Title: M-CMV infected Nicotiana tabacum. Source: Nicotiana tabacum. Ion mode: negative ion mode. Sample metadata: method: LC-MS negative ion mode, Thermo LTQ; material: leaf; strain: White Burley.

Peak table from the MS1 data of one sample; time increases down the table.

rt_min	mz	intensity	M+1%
4.00	252.6	9.0e2	-
4.00	329.1	8.2e2	-
4.00	410.0	8.2e2	-
4.00	421.1	7.8e2	-
4.00	240.1	6.7e2	-
4.01	771.6	7.2e2	-
4.01	578.7	7.2e2	-
4.01	457.2	6.6e2	-
4.01	387.2	4.8e3	30
4.01	265.1	4.5e3	23
4.01	786.7	1.7e3	-
4.01	971.2	6.7e2	-
4.02	821.4	4.1e3	60
4.02	333.3	1.9e3	-
4.02	634.5	1.3e3	50
4.02	334.5	1.2e3	-
4.02	730.9	9.1e2	-
4.02	890.2	9.0e2	-
4.02	305.0	8.3e2	-
4.02	889.2	7.1e2	-
4.02	614.6	6.9e2	-
4.02	507.6	6.7e2	-
4.03	310.2	1.6e3	-
4.03	337.3	1.5e3	-
4.03	484.8	1.2e3	-
4.03	655.4	1.1e3	-
4.03	419.3	1.0e3	-
4.03	481.3	9.7e2	-
4.03	312.3	8.9e2	-
4.03	416.5	8.7e2	-
4.03	393.2	8.3e2	-
4.03	452.6	7.8e2	-
4.03	515.3	7.7e2	-
4.03	397.1	7.1e2	-
4.04	474.5	2.2e3	45
4.04	451.4	1.3e3	-
4.04	499.0	1.2e3	-
4.04	270.1	1.0e3	-
4.04	476.6	9.3e2	-
4.04	347.2	9.1e2	-
4.04	496.4	7.5e2	-
4.04	520.6	6.8e2	-
4.04	577.5	6.6e2	-
4.05	967.4	2.5e3	45
4.05	277.1	2.2e3	-
4.05	673.4	1.4e3	42
4.05	491.4	1.3e3	-
4.05	824.4	6.6e2	-
4.06	395.2	2.2e3	30
4.06	517.4	2.1e3	-
4.06	228.2	1.5e3	-
4.06	250.2	1.3e3	-
4.06	236.3	9.6e2	-
4.06	252.0	8.1e2	-
4.06	406.3	7.2e2	-
4.06	390.8	7.2e2	-
4.06	536.3	6.9e2	-
4.06	578.1	6.8e2	-
4.06	418.5	6.7e2	-
4.06	258.6	8.1e2	-
4.07	285.2	3.8e3	-
4.07	564.3	1.5e3	-
4.07	272.9	1.4e3	-
4.07	366.3	1.2e3	-
4.07	457.3	1.0e3	-
4.07	305.2	8.7e2	-
4.07	324.3	8.6e2	-
4.07	632.5	6.6e2	-
4.08	265.1	2.6e3	-
4.08	264.3	2.1e3	-
4.08	847.6	2.0e3	-
4.08	323.1	1.9e3	-
4.08	326.2	1.3e3	-
4.08	731.2	8.8e2	-
4.08	356.3	7.1e2	-
4.09	303.3	1.8e3	-
4.09	222.3	1.7e3	-
4.09	355.1	8.3e2	-
4.09	298.4	7.0e2	-
4.09	495.2	6.5e2	-
4.10	715.1	3.2e3	-
4.10	769.5	2.1e3	38
4.10	334.8	1.3e3	-
4.10	407.1	8.8e2	-
4.10	541.3	8.0e2	-
4.10	414.1	7.4e2	-
4.10	275.1	7.0e2	-
4.10	759.4	1.3e3	-
4.10	399.1	9.4e2	-
4.10	492.4	8.8e2	-
4.10	576.2	7.4e2	-
4.11	335.3	3.8e3	32
4.11	440.7	9.5e2	-
4.11	579.4	9.2e2	-
4.11	386.5	8.5e2	-
4.11	454.4	7.5e2	-
4.11	577.2	7.5e2	-
4.11	261.1	7.4e2	-
4.12	250.8	3.0e3	-
4.12	712.6	1.1e3	69
4.12	289.2	1.0e3	-
4.12	439.2	8.9e2	-
4.12	226.2	8.4e2	-
4.12	710.3	6.9e2	-
4.13	228.9	3.2e3	-
4.13	369.3	2.0e3	-
4.13	926.7	1.2e3	-
4.13	832.7	1.1e3	-
4.13	655.4	7.5e2	-
4.13	443.2	6.6e2	-
4.14	521.2	3.0e3	-
4.14	345.2	2.2e3	38
4.14	522.1	1.7e3	-
4.14	520.6	1.4e3	-
4.14	447.4	1.3e3	-
4.14	389.1	1.1e3	-
4.14	739.4	7.1e2	-
4.14	460.4	6.7e2	-
4.15	848.8	4.4e3	-
4.15	311.2	2.8e3	-
4.15	263.1	1.9e3	-
4.15	867.8	1.6e3	-
4.15	433.3	1.3e3	-
4.15	623.3	7.4e2	-
4.15	494.6	7.4e2	-
4.15	617.5	6.7e2	-
4.15	325.3	5.5e3	-
4.15	357.2	1.8e3	-
4.15	851.5	1.2e3	53
4.15	733.5	1.1e3	-
4.16	472.4	4.3e3	33
4.16	843.3	3.2e3	-
4.16	218.1	1.7e3	-
4.16	333.3	1.5e3	-
4.16	845.6	1.5e3	-
4.16	889.2	9.9e2	73
4.17	317.3	4.7e3	-
4.17	204.2	4.7e3	-
4.17	316.4	3.7e3	-
4.17	369.3	2.1e3	-
4.17	615.5	1.3e3	-
4.17	248.3	1.2e3	-
4.17	338.2	1.2e3	-
4.17	410.7	3.3e3	-
4.18	132.3	4.8e3	-
4.18	390.1	3.2e3	36
4.18	693.5	1.8e3	-
4.18	309.4	7.1e2	-
4.19	154.2	4.2e3	-
4.19	699.5	1.7e3	-
4.19	459.3	1.2e3	-
4.19	541.4	1.2e3	-
4.19	721.2	6.9e2	-
4.20	297.3	2.8e3	-
4.20	489.4	2.2e3	-
4.20	469.3	1.4e3	-
4.20	850.5	1.2e3	-
4.20	301.2	7.6e2	-
4.20	323.3	5.0e3	16
4.20	215.0	2.1e3	-
4.20	715.1	9.6e2	-
4.20	491.3	9.2e2	-
4.20	247.0	8.9e2	-
4.20	492.4	6.9e2	48
4.20	909.2	6.6e2	-
4.21	401.3	1.9e3	-
4.21	405.2	1.4e3	35
4.21	822.5	1.1e3	-
4.21	702.2	7.3e2	-
4.22	315.2	1.9e3	-
4.22	231.0	1.3e3	-
4.22	455.1	9.1e2	-
4.22	392.9	9.0e2	-
4.22	694.3	7.0e2	-
4.22	671.4	6.8e2	-
4.22	530.3	6.6e2	-
4.23	250.8	3.3e3	16
4.23	427.4	2.5e3	36
4.23	467.3	1.3e3	-
4.23	744.4	1.0e3	-
4.23	278.4	7.2e2	-
4.23	834.4	6.9e2	-
4.23	969.1	6.9e2	70
4.23	739.0	6.9e2	-
4.23	203.1	4.2e3	-
4.23	144.3	3.5e3	-
4.23	266.7	1.4e3	-
4.23	664.4	8.1e2	-
4.23	625.5	8.0e2	-
4.23	629.3	7.4e2	54
4.24	376.4	1.0e3	-
4.24	280.5	8.7e2	-
4.24	344.4	7.4e2	-
4.24	516.6	6.7e2	-
4.25	417.1	2.4e3	-
4.25	433.0	2.4e3	-
4.25	819.4	1.8e3	-
4.25	366.3	1.3e3	-
4.25	434.3	1.3e3	-
4.25	683.4	9.8e2	-
4.25	287.1	8.4e2	-
4.25	534.6	7.9e2	-
4.25	258.6	7.2e2	-
4.25	339.1	7.0e2	-
4.25	216.2	7.0e2	-
4.25	465.3	6.8e2	-
4.26	357.3	1.4e3	-
4.26	522.8	7.4e2	-
4.27	273.1	5.1e3	22
4.27	403.3	5.0e3	24
4.27	341.1	2.4e3	23
4.27	237.0	1.6e3	-
4.27	371.2	1.4e3	-
4.27	312.6	1.2e3	-
4.27	440.7	8.2e2	-
4.27	346.7	7.4e2	-
4.27	437.3	6.9e2	-
4.27	266.3	6.8e2	-
4.27	293.2	6.8e2	-
4.28	236.2	3.0e3	-
4.28	606.8	7.0e2	-
4.28	418.2	6.8e2	-
4.28	651.1	6.7e2	-
4.28	421.2	6.7e2	-
4.28	821.4	5.5e3	43
4.28	111.2	2.8e3	-
4.28	356.5	2.7e3	-
4.28	215.0	2.6e3	-
4.28	689.5	2.1e3	49
4.28	359.1	1.2e3	-
4.28	296.7	7.9e2	-
4.28	617.0	7.0e2	-
4.28	377.0	6.9e2	-
4.29	153.0	3.6e3	-
4.29	517.5	1.9e3	-
4.29	413.1	1.1e3	-
4.29	501.4	1.0e3	-
4.29	665.3	6.6e2	-
4.30	250.4	2.9e3	-
4.30	541.4	1.7e3	-
4.30	500.8	1.2e3	-
4.30	487.1	9.6e2	-
4.30	551.2	9.5e2	-
4.30	381.2	9.0e2	-
4.30	419.2	8.2e2	-
4.30	639.3	7.2e2	-
4.31	335.3	3.5e3	36
4.31	618.5	2.6e3	37
4.31	337.3	2.0e3	-
4.31	375.1	1.2e3	-
4.31	482.5	8.7e2	-
4.31	338.5	8.0e2	-
4.31	488.7	6.6e2	-
4.31	451.2	2.2e3	36
4.31	220.9	1.3e3	-
4.31	770.6	1.3e3	45
4.31	989.2	6.8e2	58
4.31	599.3	6.6e2	-
4.32	291.2	1.8e3	33
4.32	348.5	1.2e3	-
4.32	370.7	1.2e3	-
4.32	533.3	9.1e2	-
4.32	310.7	7.7e2	-
4.32	477.2	6.7e2	-
4.33	573.3	8.0e2	-
4.33	404.8	7.9e2	-
4.34	383.0	5.0e3	23
4.34	470.9	1.9e3	-
4.34	559.4	1.1e3	-
4.34	364.5	9.4e2	-
4.34	314.3	8.5e2	-
4.34	397.1	7.0e2	-
4.34	815.8	6.8e2	-
4.35	643.3	4.6e3	42
4.35	846.3	1.6e3	-
4.35	372.4	9.2e2	-
4.35	561.2	8.3e2	-
4.35	339.3	8.1e2	-
4.36	257.0	2.5e3	-
4.36	660.5	1.9e3	48
4.36	313.0	1.6e3	-
4.36	373.0	1.5e3	-
4.36	449.3	1.3e3	-
4.36	258.9	9.9e2	-
4.36	722.9	9.6e2	-
4.36	176.1	8.8e2	-
4.36	352.6	8.2e2	-
4.36	378.2	6.9e2	-
4.36	596.7	6.8e2	-
4.36	273.2	3.2e3	-
4.36	687.4	2.7e3	32
4.36	445.3	1.2e3	45
4.36	436.4	1.1e3	-
4.36	398.2	6.8e2	-
4.37	465.3	1.1e3	-
4.37	301.2	7.6e2	-
4.38	835.4	2.8e3	51
4.38	272.7	1.8e3	-
4.38	609.2	1.0e3	-
4.38	450.4	9.6e2	-
4.38	761.4	7.9e2	-
4.38	411.2	7.8e2	-
4.38	362.3	6.6e2	-
4.39	715.2	4.4e3	36
4.39	349.2	3.3e3	-
4.39	371.2	2.8e3	-
4.39	399.2	2.1e3	-
4.39	819.5	1.6e3	77
4.39	456.6	8.9e2	-
4.40	579.2	1.3e3	-
4.40	305.0	8.5e2	-
4.40	402.9	7.2e2	-
4.40	866.5	4.0e3	-
4.40	681.4	2.6e3	46
4.40	409.3	1.1e3	-
4.40	426.5	1.0e3	-
4.40	764.5	9.4e2	-
4.40	563.1	8.7e2	-
4.40	429.1	7.3e2	-
4.41	413.0	5.8e3	29
4.41	365.1	5.5e3	-
4.41	435.3	4.5e3	-
4.41	367.2	3.2e3	-
4.41	392.1	1.8e3	35
4.41	457.2	1.5e3	-
4.41	333.3	1.5e3	-
4.41	703.7	1.3e3	-
4.41	445.4	7.0e2	-
4.42	228.4	2.9e3	-
4.42	671.7	2.1e3	53
4.42	434.6	1.6e3	-
4.42	863.5	1.5e3	-
4.42	669.6	1.0e3	-
4.42	206.1	9.1e2	-
4.42	535.2	8.7e2	-
4.42	891.4	6.7e2	-
4.42	300.7	6.7e2	-
4.42	509.2	6.7e2	-
4.43	869.3	1.4e3	46
4.43	206.4	1.1e3	-
4.43	908.8	9.7e2	-
4.43	842.5	9.6e2	-
4.43	865.6	8.2e2	-
4.43	908.1	6.7e2	-
4.43	401.3	5.2e3	-
4.43	847.3	2.9e3	66
4.43	886.3	1.7e3	-
4.43	425.1	1.3e3	-
4.43	841.4	1.0e3	-
4.43	315.2	8.3e2	-
4.43	931.5	8.3e2	-
4.43	909.3	7.4e2	-
4.44	454.3	8.7e2	-
4.44	597.7	7.0e2	-
4.44	969.9	6.9e2	-
4.45	715.1	3.7e3	-
4.45	254.6	3.0e3	-
4.45	232.1	1.2e3	-
4.45	737.2	9.6e2	-
4.45	789.4	9.0e2	-
4.45	553.2	8.2e2	-
4.45	336.3	6.8e2	-
4.45	453.1	6.8e2	-
4.46	144.2	3.6e3	-
4.46	569.0	2.4e3	-
4.46	251.0	2.0e3	-
4.46	335.3	1.7e3	-
4.46	391.2	1.0e3	-
4.46	272.4	9.3e2	-
4.46	419.1	8.3e2	-
4.46	625.2	7.8e2	-
4.46	456.8	7.8e2	-
4.46	559.1	7.1e2	-
4.46	619.7	7.1e2	-
4.46	397.1	7.1e2	-
4.46	653.1	6.7e2	-
4.47	375.3	2.8e3	22
4.47	317.4	2.6e3	-
4.47	465.3	2.0e3	31
4.47	362.3	1.8e3	-
4.47	305.3	1.2e3	-
4.47	725.5	1.1e3	55
4.47	301.0	9.5e2	-
4.47	363.2	9.1e2	-
4.47	459.0	7.9e2	-
4.47	642.5	7.6e2	-
4.47	547.3	7.5e2	-
4.47	414.6	7.2e2	-
4.47	542.3	7.0e2	-
4.47	416.3	6.6e2	-
4.47	389.1	1.2e3	-
4.47	568.5	1.1e3	-
4.47	674.8	9.2e2	-
4.47	385.1	7.9e2	-
4.47	474.3	7.0e2	-
4.47	768.6	6.6e2	-
4.48	337.3	1.6e3	-
4.48	236.7	1.2e3	-
4.48	724.5	7.6e2	-
4.48	246.4	6.8e2	-
